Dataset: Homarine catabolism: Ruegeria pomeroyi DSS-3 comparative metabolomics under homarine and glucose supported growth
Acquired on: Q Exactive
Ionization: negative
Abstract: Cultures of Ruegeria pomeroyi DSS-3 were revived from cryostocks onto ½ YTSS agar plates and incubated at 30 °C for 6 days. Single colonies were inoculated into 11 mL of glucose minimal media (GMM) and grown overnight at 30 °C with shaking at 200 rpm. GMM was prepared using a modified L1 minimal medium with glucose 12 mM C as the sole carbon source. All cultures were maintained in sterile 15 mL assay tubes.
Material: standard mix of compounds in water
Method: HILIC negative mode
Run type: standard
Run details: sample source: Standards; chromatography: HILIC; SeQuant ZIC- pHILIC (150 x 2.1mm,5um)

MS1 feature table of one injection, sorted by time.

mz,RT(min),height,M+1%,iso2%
258.921,20.29,7.6e4,-,-
120.971,20.29,4.2e4,-,-
176.057,20.29,3.9e4,-,-
68.994,20.31,4.7e4,-,-
122.024,20.31,4.5e4,-,-
214.081,20.32,1.3e5,-,-
76.003,20.32,5.1e4,-,-
61.037,20.32,3.8e4,-,-
184.062,20.34,4.9e4,-,-
199.062,20.34,3.3e4,-,-
123.055,20.35,2.1e5,-,-
202.073,20.35,1.0e5,-,-
126.030,20.35,5.7e4,-,-
61.020,20.35,5.3e4,-,-
117.045,20.35,4.8e4,-,-
92.032,20.35,4.3e4,-,-
190.073,20.37,8.5e4,-,-
284.268,20.37,4.5e4,-,-
156.056,20.37,4.5e4,-,-
115.014,20.37,3.8e4,-,-
172.051,20.37,3.5e4,-,-
61.016,20.39,2.9e5,-,-
246.930,20.39,4.0e4,-,-
61.017,20.40,2.5e5,-,-
134.046,20.40,3.9e4,-,-
203.057,20.40,3.1e4,-,-
115.029,20.40,3.1e4,-,-
220.936,20.40,3.0e4,-,-
104.024,20.42,6.0e4,-,-
73.016,20.42,5.2e4,-,-
200.057,20.42,3.6e4,-,-
153.030,20.42,3.5e4,-,-
194.939,20.42,3.4e4,-,-
213.074,20.43,1.2e5,-,-
158.071,20.43,3.5e4,-,-
114.055,20.43,3.4e4,-,-
185.046,20.43,3.1e4,-,-
137.046,20.45,5.8e4,-,-
143.035,20.45,3.4e4,-,-
93.045,20.45,3.2e4,-,-
